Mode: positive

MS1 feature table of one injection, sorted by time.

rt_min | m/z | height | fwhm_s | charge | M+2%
3.27 | 339.054 | 8.7e1 | 4 | - | -
3.27 | 236.985 | 4.7e1 | 3 | - | -
3.28 | 279.131 | 8.0e1 | 3 | - | -
3.28 | 176.965 | 6.2e1 | 5 | - | -
3.28 | 178.986 | 4.6e1 | 9 | - | -
3.31 | 114.091 | 4.9e1 | 4 | - | -
3.32 | 234.095 | 1.4e2 | 3 | - | -
3.32 | 308.025 | 1.1e2 | 4 | - | -
3.32 | 554.023 | 5.9e1 | 4 | - | -
3.32 | 310.018 | 5.1e1 | 3 | - | -
3.32 | 381.132 | 5.0e1 | 3 | - | -
3.32 | 425.029 | 4.7e1 | 6 | - | -
3.33 | 422.023 | 7.9e1 | 4 | - | -
3.33 | 546.012 | 7.4e1 | 4 | - | -
3.33 | 470.077 | 7.0e1 | 3 | - | -
3.33 | 303.999 | 4.6e1 | 3 | - | -
3.33 | 297.081 | 4.2e1 | 7 | - | -
3.33 | 189.046 | 3.7e1 | 4 | - | -
3.34 | 508.977 | 1.3e2 | 4 | - | -
3.34 | 502.984 | 1.2e2 | 4 | - | -
3.34 | 352.083 | 5.6e1 | 4 | - | -
3.34 | 510.977 | 5.1e1 | 5 | - | -
3.34 | 239.045 | 4.6e1 | 4 | - | -
3.34 | 423.024 | 4.4e1 | 5 | - | -
3.34 | 236.947 | 3.6e1 | 3 | - | -
3.35 | 805.064 | 4.4e1 | 2 | - | -
3.38 | 297.077 | 4.2e1 | 14 | - | -
3.42 | 140.993 | 1.2e2 | 20 | - | -
3.42 | 383.832 | 3.7e1 | 9 | - | -
3.44 | 140.949 | 8.3e1 | 8 | - | -
3.44 | 182.962 | 6.5e1 | 34 | - | -
3.47 | 128.951 | 6.3e1 | 64 | - | -
3.47 | 337.133 | 3.7e1 | 3 | - | -
3.47 | 387.197 | 3.5e1 | 3 | - | -
3.48 | 279.130 | 5.1e1 | 3 | - | -
3.48 | 384.835 | 3.7e1 | 22 | - | -
3.49 | 141.957 | 1.3e2 | 71 | - | -
3.49 | 757.214 | 7.9e1 | 3 | - | -
3.49 | 423.076 | 5.4e1 | 3 | - | -
3.50 | 366.173 | 3.9e1 | 2 | - | -
3.51 | 277.160 | 9.6e1 | 3 | - | -
3.51 | 186.952 | 6.7e1 | 7 | - | -
3.51 | 178.990 | 4.6e1 | 17 | - | -
3.53 | 142.988 | 4.6e1 | 4 | - | -
3.54 | 331.125 | 4.0e1 | 2 | - | -
3.56 | 186.979 | 8.1e1 | 6 | - | -
3.56 | 137.964 | 6.5e1 | 107 | - | -
3.56 | 130.158 | 5.2e1 | 4 | - | -
3.59 | 147.933 | 6.6e1 | 19 | - | -
3.60 | 142.990 | 5.3e1 | 24 | - | -
3.61 | 186.968 | 1.4e2 | 21 | - | -
3.62 | 111.017 | 7.9e1 | 20 | - | -
3.64 | 229.151 | 5.1e1 | 2 | - | -
3.65 | 140.994 | 9.9e1 | 17 | - | -
3.67 | 845.128 | 4.3e1 | 4 | - | -
3.68 | 530.053 | 1.4e2 | 3 | - | -
3.68 | 799.137 | 1.4e2 | 2 | - | -
3.68 | 422.133 | 1.3e2 | 3 | - | -
3.68 | 769.171 | 1.1e2 | 3 | 1 | -
3.68 | 763.200 | 6.2e1 | 2 | - | -
3.68 | 795.129 | 5.5e1 | 2 | - | -
3.68 | 423.128 | 4.5e1 | 3 | - | -
3.69 | 794.133 | 5.9e1 | 3 | - | -
3.69 | 125.966 | 5.5e1 | 5 | - | -
3.69 | 129.052 | 3.6e1 | 4 | - | -
3.73 | 491.988 | 7.3e1 | 4 | - | -
3.73 | 507.986 | 4.9e1 | 4 | - | -
3.73 | 493.983 | 4.6e1 | 4 | - | -
3.75 | 177.052 | 5.6e1 | 23 | - | -
3.75 | 157.007 | 9.8e1 | 3 | - | -
3.76 | 207.063 | 6.6e1 | 3 | - | -
3.76 | 297.077 | 3.7e1 | 4 | - | -
3.79 | 149.935 | 5.0e1 | 4 | - | -
3.80 | 490.272 | 5.5e1 | 4 | - | -
3.80 | 189.126 | 4.4e1 | 2 | - | -
3.81 | 487.179 | 5.7e1 | 3 | - | -
3.81 | 264.535 | 4.6e1 | 3 | - | -
3.81 | 116.960 | 3.5e1 | 5 | - | -
3.81 | 263.538 | 9.4e1 | 3 | - | -
3.82 | 328.027 | 1.2e2 | 3 | - | -
3.82 | 233.082 | 9.0e1 | 3 | - | -
3.86 | 382.094 | 1.3e2 | 3 | - | -
3.86 | 452.025 | 9.6e1 | 3 | - | -
3.86 | 383.113 | 6.9e1 | 5 | - | -
3.86 | 380.101 | 6.1e1 | 3 | - | -
3.86 | 186.078 | 5.7e1 | 3 | - | -
3.86 | 697.053 | 4.8e1 | 3 | - | -
3.86 | 453.037 | 4.4e1 | 3 | - | -
3.86 | 680.885 | 4.2e1 | 3 | - | -
3.86 | 431.106 | 1.2e2 | 4 | 1 | -
3.86 | 219.056 | 8.8e1 | 3 | - | -
3.86 | 398.109 | 7.6e1 | 3 | - | -
3.86 | 185.068 | 5.8e1 | 3 | - | -
3.86 | 397.099 | 5.4e1 | 3 | - | -
3.87 | 415.110 | 7.0e1 | 5 | - | -
3.87 | 566.983 | 3.6e1 | 3 | - | -
3.89 | 207.063 | 1.0e2 | 4 | - | -
3.91 | 741.216 | 7.7e1 | 2 | - | -
3.91 | 403.109 | 3.9e1 | 7 | - | -
3.92 | 611.156 | 1.2e2 | 2 | - | -
3.92 | 149.932 | 6.3e1 | 44 | - | -
3.92 | 147.932 | 5.5e1 | 7 | - | -
3.92 | 112.015 | 4.8e1 | 9 | - | -
3.93 | 838.377 | 7.8e1 | 3 | - | -
3.93 | 291.169 | 5.7e1 | 3 | - | -
3.93 | 341.134 | 4.6e1 | 4 | - | -
3.94 | 176.965 | 1.1e2 | 6 | - | -
3.94 | 491.110 | 7.8e1 | 3 | - | -
3.94 | 161.132 | 5.6e1 | 3 | - | -
3.95 | 489.122 | 1.5e2 | 3 | - | -
3.95 | 440.107 | 1.5e2 | 3 | - | -
3.95 | 415.148 | 1.4e2 | 2 | - | -
3.95 | 425.153 | 1.3e2 | 3 | - | -
3.95 | 189.124 | 9.5e1 | 3 | - | -
3.95 | 236.988 | 9.4e1 | 4 | - | -
3.95 | 441.114 | 9.4e1 | 3 | 1 | 83
3.95 | 178.962 | 6.3e1 | 2 | - | -
3.95 | 225.146 | 5.6e1 | 3 | - | -
3.95 | 410.179 | 5.1e1 | 3 | - | -
3.95 | 123.079 | 3.5e1 | 2 | - | -
3.96 | 176.969 | 1.4e2 | 4 | - | -
3.96 | 238.981 | 3.5e1 | 5 | - | -
3.97 | 140.993 | 9.4e1 | 17 | - | -
4.00 | 186.967 | 1.2e2 | 6 | 1 | -
4.00 | 140.951 | 8.6e1 | 33 | - | -
4.00 | 499.164 | 5.4e1 | 4 | - | -
4.00 | 178.989 | 5.2e1 | 24 | - | -
4.01 | 147.934 | 6.7e1 | 8 | - | -
4.01 | 182.961 | 5.9e1 | 7 | - | -
4.02 | 100.958 | 3.6e1 | 6 | - | -
4.03 | 133.974 | 5.3e1 | 17 | - | -
4.03 | 382.837 | 3.5e1 | 18 | - | -
4.03 | 142.986 | 5.2e1 | 10 | - | -
4.05 | 757.211 | 1.1e2 | 4 | - | -
4.06 | 297.082 | 4.3e1 | 4 | - | -
4.08 | 178.988 | 4.2e1 | 7 | - | -
4.09 | 383.081 | 1.4e2 | 2 | - | -
4.09 | 169.038 | 1.1e2 | 3 | - | -
4.09 | 147.936 | 5.8e1 | 5 | - | -
4.09 | 175.025 | 4.8e1 | 3 | - | -
4.09 | 170.038 | 4.0e1 | 3 | - | -
4.10 | 319.112 | 6.5e1 | 3 | - | -
4.10 | 200.090 | 5.7e1 | 3 | - | -
4.10 | 334.063 | 5.0e1 | 4 | - | -
4.10 | 354.115 | 4.0e1 | 3 | - | -
4.11 | 156.989 | 4.4e1 | 5 | - | -
4.13 | 140.988 | 8.2e1 | 4 | - | -
4.13 | 421.006 | 6.2e1 | 3 | - | -
4.13 | 378.022 | 5.3e1 | 2 | - | -
4.14 | 211.056 | 1.5e2 | 4 | - | -
4.14 | 338.999 | 1.4e2 | 3 | - | -
4.14 | 382.018 | 1.3e2 | 2 | - | -
4.14 | 326.057 | 1.0e2 | 3 | - | -
4.14 | 382.991 | 9.7e1 | 4 | - | -
4.14 | 325.052 | 9.4e1 | 3 | - | -
4.14 | 340.992 | 7.5e1 | 3 | - | -
4.14 | 161.024 | 5.5e1 | 4 | - | -
4.14 | 423.006 | 4.9e1 | 4 | - | -
4.14 | 164.020 | 6.7e1 | 3 | - | -
4.15 | 149.934 | 5.8e1 | 3 | - | -
4.19 | 112.015 | 4.6e1 | 5 | - | -
4.19 | 160.076 | 4.3e1 | 2 | - | -
4.19 | 236.280 | 9.0e1 | 3 | - | -
4.19 | 623.109 | 4.7e1 | 2 | - | -
4.20 | 345.113 | 1.2e2 | 3 | - | -
4.20 | 417.068 | 7.6e1 | 5 | - | -
4.20 | 617.140 | 4.5e1 | 5 | 1 | -
4.21 | 418.052 | 1.4e2 | 3 | - | -
4.21 | 377.047 | 1.2e2 | 3 | - | -
4.21 | 512.647 | 1.1e2 | 2 | - | -
4.21 | 694.170 | 9.9e1 | 2 | - | -
4.21 | 627.101 | 9.4e1 | 2 | - | -
4.21 | 413.071 | 9.0e1 | 3 | - | -
4.21 | 1024.293 | 8.8e1 | 2 | - | -
4.21 | 361.084 | 8.8e1 | 3 | - | -
4.21 | 322.987 | 8.6e1 | 6 | - | -
4.21 | 461.087 | 7.1e1 | 3 | - | -
4.21 | 420.070 | 7.1e1 | 3 | - | -
4.21 | 190.024 | 6.8e1 | 5 | - | -
4.21 | 262.968 | 6.4e1 | 5 | - | -
4.21 | 314.049 | 6.2e1 | 3 | - | -
4.21 | 755.115 | 5.7e1 | 3 | - | -
4.21 | 624.101 | 5.5e1 | 2 | - | -
4.21 | 515.074 | 4.9e1 | 5 | - | -
4.21 | 305.119 | 4.9e1 | 3 | - | -
4.21 | 306.977 | 4.4e1 | 4 | - | -
4.21 | 191.022 | 4.4e1 | 3 | - | -
4.21 | 145.049 | 3.9e1 | 3 | - | -
4.21 | 489.026 | 3.9e1 | 5 | - | -
4.21 | 751.125 | 3.7e1 | 3 | - | -
4.21 | 451.012 | 3.6e1 | 3 | - | -
4.22 | 304.976 | 9.4e1 | 5 | - | -
4.22 | 376.041 | 8.3e1 | 5 | - | -
4.22 | 190.026 | 7.5e1 | 5 | - | -
4.22 | 210.538 | 6.8e1 | 3 | - | -
4.22 | 290.076 | 5.5e1 | 5 | - | -
4.22 | 109.028 | 5.4e1 | 4 | - | -
4.24 | 449.107 | 7.5e1 | 5 | 1 | -
4.24 | 516.174 | 4.4e1 | 4 | - | -
4.24 | 471.038 | 3.8e1 | 3 | - | -
